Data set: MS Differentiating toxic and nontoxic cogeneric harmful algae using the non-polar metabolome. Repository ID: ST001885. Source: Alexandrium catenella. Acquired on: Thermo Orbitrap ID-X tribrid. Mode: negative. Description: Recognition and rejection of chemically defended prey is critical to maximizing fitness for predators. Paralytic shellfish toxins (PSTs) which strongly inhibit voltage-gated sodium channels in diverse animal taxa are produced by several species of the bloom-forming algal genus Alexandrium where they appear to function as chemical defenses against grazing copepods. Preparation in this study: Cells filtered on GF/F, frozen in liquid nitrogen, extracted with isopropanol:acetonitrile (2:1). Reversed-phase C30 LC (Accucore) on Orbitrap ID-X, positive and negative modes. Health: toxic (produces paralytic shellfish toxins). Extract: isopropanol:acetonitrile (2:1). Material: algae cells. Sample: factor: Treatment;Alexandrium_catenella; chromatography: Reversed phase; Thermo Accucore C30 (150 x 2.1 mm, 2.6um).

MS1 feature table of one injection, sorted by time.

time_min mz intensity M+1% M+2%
7.17 241.011 8.5e4 - -
7.20 955.725 1.5e5 64 -
7.20 1381.911 1.2e5 94 47
7.21 1007.756 2.1e5 76 29
7.22 1988.500 1.4e5 128 -
7.23 922.402 4.1e5 45 -
7.23 158.975 3.1e5 - -
7.24 1465.900 3.5e5 85 42
7.24 1041.720 1.2e5 75 44
7.24 351.008 9.6e4 - -
7.24 958.751 9.5e4 96 -
7.25 1431.927 9.8e4 103 -
7.27 1386.947 1.0e5 - -
7.28 1624.151 5.2e5 102 55
7.29 1433.944 3.1e5 85 42
7.32 1139.799 1.4e5 67 -
7.32 844.595 9.7e4 40 -
7.32 811.464 8.6e4 - -
7.33 1383.927 3.6e5 94 41
7.33 776.434 1.1e5 - -
7.34 248.961 4.6e5 - -
7.34 1062.820 2.8e5 66 26
7.34 1371.056 1.1e5 100 50
7.35 316.948 1.2e5 - -
7.35 941.688 8.5e4 70 -
7.38 1409.944 1.8e5 92 43
7.38 1570.078 9.6e4 94 68
7.38 935.756 9.6e4 57 -
7.39 1039.796 1.3e5 68 -
7.40 1213.867 1.2e5 100 39
7.43 967.704 3.1e5 57 18
7.43 231.932 1.8e5 - -
7.47 1474.038 8.8e4 85 -
7.48 1588.085 2.0e5 105 59
7.49 1569.980 1.1e5 102 59
7.50 1411.960 3.2e5 96 41
7.50 1453.932 2.5e5 85 50
7.53 880.741 8.7e4 - -
7.54 1488.054 2.3e5 121 45
7.54 950.433 1.6e5 62 -
7.54 158.975 1.6e5 - -
7.54 1635.167 9.2e4 - -
7.54 844.595 1.2e5 - -
7.56 593.082 8.6e4 - -
7.61 1399.966 1.1e5 70 43
7.64 995.736 1.8e5 - -
7.66 1435.993 1.5e5 109 53
7.66 969.720 1.3e5 57 -
7.69 1616.117 3.3e5 106 50
7.70 1695.040 1.9e5 113 85
7.70 1502.070 1.6e5 64 38
7.75 1021.751 2.0e5 69 25
7.76 437.043 1.2e5 - -
7.77 995.735 2.4e5 76 31
7.79 1516.085 1.2e5 74 42
7.83 593.082 9.8e4 - -
7.84 1427.998 3.0e5 90 39
7.84 158.975 8.8e4 - -
7.85 384.935 9.2e4 - -
7.88 174.956 1.2e5 - -
7.88 363.024 8.9e4 - -
7.92 921.719 3.3e5 73 28
7.93 895.704 1.3e5 60 -
7.96 383.014 8.8e4 - -
7.97 351.008 9.4e4 - -
8.00 158.975 8.4e4 - -
8.01 593.082 1.0e5 - -
8.02 1390.007 9.9e4 104 60
8.06 437.023 1.6e5 - -
8.06 401.005 1.0e5 - -
8.07 1227.861 1.8e5 86 40
8.09 368.999 1.0e5 - -
8.10 1456.029 2.5e5 86 41
8.10 308.998 1.5e5 - -
8.10 419.032 1.4e5 - -
8.10 226.995 1.2e5 - -
8.11 415.021 9.6e4 - -
8.12 373.010 1.9e5 - -
8.13 383.014 8.6e4 - -
8.14 561.036 9.3e4 - -
8.15 241.011 1.1e5 - -
8.15 351.008 1.0e5 - -
8.16 1075.798 1.2e5 69 -
8.18 405.017 1.7e5 - -
8.20 384.935 1.0e5 - -
8.20 452.923 8.9e4 - -
8.22 259.002 1.7e5 - -
8.23 433.012 1.1e5 - -
8.24 405.071 1.8e5 - -
8.28 949.751 3.6e5 63 27
8.28 975.766 1.3e5 75 -
8.31 923.735 9.9e4 69 -
8.32 368.999 8.7e4 - -
8.33 303.057 8.8e4 - -
8.34 351.008 9.3e4 - -
8.34 440.998 1.2e5 - -
8.35 337.029 1.1e5 - -
8.36 323.013 1.5e5 - -
8.36 358.994 1.5e5 - -
8.36 587.013 9.9e4 - -
8.37 467.014 1.0e5 - -
8.37 679.057 9.3e4 - -
8.38 316.948 3.0e5 - -
8.39 158.975 1.2e5 - -
8.40 384.935 1.7e5 - -
8.40 452.923 1.6e5 - -
8.40 593.082 1.0e5 - -
8.40 844.595 8.6e4 - -
8.42 451.039 1.1e5 - -
8.43 447.028 9.2e4 - -
8.47 875.735 2.4e5 63 -
8.47 849.719 1.1e5 75 -
8.52 257.052 2.8e5 - -
8.52 300.102 1.2e5 - -
8.54 180.973 4.2e5 - -
8.54 194.989 1.0e5 - -
8.54 351.008 9.7e4 - -
8.57 218.989 9.6e4 - -
8.58 339.008 8.3e4 - -
8.59 368.999 9.8e4 - -
8.60 369.035 9.1e4 - -
8.60 551.034 1.1e5 - -
8.60 401.005 1.0e5 - -
8.61 469.030 1.4e5 - -
8.61 1181.877 1.0e5 89 -
8.65 601.029 1.2e5 - -
8.65 351.008 9.0e4 - -
8.69 397.889 1.3e5 - -
8.69 383.014 9.3e4 - -
8.72 455.014 1.7e5 - -
8.74 291.008 1.6e5 - -
8.74 320.998 9.0e4 - -
8.76 356.998 8.3e4 - -
8.77 593.082 9.5e4 - -
8.77 305.023 9.0e4 - -
8.78 218.989 9.2e4 - -
8.79 452.923 3.3e5 - -
8.79 520.911 1.8e5 - -
8.79 158.975 1.0e5 - -
8.80 316.948 4.2e5 - -
8.80 384.935 4.0e5 - -
8.80 435.007 1.0e5 - -
8.82 351.008 9.2e4 - -
8.83 242.987 9.6e4 - -
8.83 547.022 9.0e4 - -
8.83 244.986 8.4e4 - -
8.84 257.052 2.8e5 - -
8.84 479.091 2.0e5 - -
8.84 359.065 1.0e5 - -
8.87 345.104 4.1e5 15 -
8.87 903.766 2.1e5 67 21
8.87 300.098 1.1e5 - -
8.92 317.018 8.7e4 - -
8.92 521.138 8.2e4 - -
8.94 192.989 1.3e5 - -
8.94 351.008 8.5e4 - -
8.95 276.992 1.2e5 - -
8.96 387.026 1.3e5 - -
8.96 497.025 1.0e5 - -
8.96 417.017 9.3e4 - -
8.98 651.026 1.1e5 - -
8.99 351.008 8.3e4 - -
9.00 374.906 1.4e5 - -
9.00 238.932 9.9e4 - -
9.00 615.045 9.6e4 - -
9.00 262.995 9.1e4 - -
9.01 384.935 4.7e5 - -
9.01 306.919 1.3e5 - -
9.01 268.986 9.7e4 - -
9.02 315.007 9.7e4 - -
9.03 355.019 1.7e5 - -
9.03 515.016 9.6e4 - -
9.04 442.894 1.6e5 - -
9.04 350.988 1.0e5 - -
9.04 646.856 9.5e4 - -
9.07 501.036 1.0e5 - -
9.08 316.948 4.4e5 - -
9.08 533.043 9.8e4 - -
9.09 401.005 9.5e4 - -
9.09 333.018 8.3e4 - -
9.11 418.996 9.1e4 - -
9.12 273.017 1.1e5 - -
9.12 368.999 9.1e4 - -
9.13 300.992 1.1e5 - -
9.13 341.004 1.8e5 - -
9.13 351.008 8.2e4 - -
9.15 341.145 1.5e5 - -
9.16 423.007 1.7e5 - -
9.17 520.911 3.6e5 - -
9.17 391.001 1.7e5 - -
9.17 452.998 8.6e4 - -
9.18 158.975 2.0e5 - -
9.18 218.989 1.0e5 - -
9.19 588.897 2.5e5 - -
9.19 656.885 1.3e5 - -
9.20 473.005 1.4e5 - -
9.21 578.868 1.1e5 - -
9.22 646.856 9.8e4 - -
9.22 370.994 9.2e4 - -
9.23 510.882 1.6e5 - -
